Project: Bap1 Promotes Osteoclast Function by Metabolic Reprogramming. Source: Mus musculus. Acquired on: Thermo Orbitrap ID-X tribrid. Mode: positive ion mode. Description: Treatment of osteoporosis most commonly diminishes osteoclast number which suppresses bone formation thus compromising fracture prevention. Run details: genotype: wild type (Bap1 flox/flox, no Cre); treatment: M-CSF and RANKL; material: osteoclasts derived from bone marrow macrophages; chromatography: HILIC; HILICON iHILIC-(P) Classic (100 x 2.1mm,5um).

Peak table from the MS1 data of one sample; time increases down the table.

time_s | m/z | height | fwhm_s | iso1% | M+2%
196 | 93.070 | 2.3e4 | 23 | - | -
196 | 631.393 | 2.3e4 | 18 | - | -
196 | 125.107 | 1.9e4 | 35 | - | -
196 | 158.154 | 1.3e4 | 51 | - | -
196 | 336.202 | 1.3e4 | 51 | - | -
196 | 151.061 | 1.2e4 | 41 | - | -
196 | 94.065 | 1.1e4 | 21 | - | -
196 | 363.164 | 9.5e3 | 27 | - | -
196 | 192.088 | 8.4e3 | 19 | - | -
196 | 393.177 | 8.0e3 | 27 | - | -
197 | 341.182 | 1.5e5 | 70 | 17 | -
197 | 76.076 | 6.4e4 | 12 | - | -
197 | 284.295 | 5.1e4 | 16 | - | -
197 | 95.060 | 3.2e4 | 49 | - | -
197 | 146.980 | 2.7e4 | 23 | - | -
197 | 195.088 | 2.3e4 | 12 | - | -
197 | 107.049 | 2.2e4 | 16 | - | -
197 | 730.167 | 2.0e4 | 28 | - | -
197 | 121.078 | 1.8e4 | 9 | - | -
197 | 472.254 | 1.8e4 | 12 | - | -
197 | 734.570 | 1.7e4 | 12 | - | -
197 | 543.350 | 1.4e4 | 28 | - | -
197 | 114.068 | 1.2e4 | 23 | - | -
197 | 167.083 | 1.2e4 | 12 | - | -
197 | 215.128 | 1.1e4 | 16 | - | -
197 | 434.225 | 9.5e3 | 25 | - | -
197 | 526.287 | 9.0e3 | 18 | - | -
197 | 149.071 | 8.9e3 | 28 | - | -
197 | 643.341 | 8.7e3 | 23 | - | -
197 | 167.107 | 7.8e3 | 14 | - | -
197 | 140.082 | 7.6e3 | 12 | - | -
197 | 283.175 | 6.3e3 | 21 | - | -
199 | 91.054 | 1.4e5 | 12 | - | -
199 | 102.046 | 6.0e4 | 18 | - | -
199 | 166.083 | 4.9e4 | 16 | - | -
199 | 144.081 | 3.4e4 | 19 | - | -
199 | 119.073 | 2.2e4 | 14 | - | -
199 | 472.349 | 2.0e4 | 32 | - | -
199 | 190.086 | 1.3e4 | 19 | - | -
199 | 160.097 | 1.3e4 | 14 | - | -
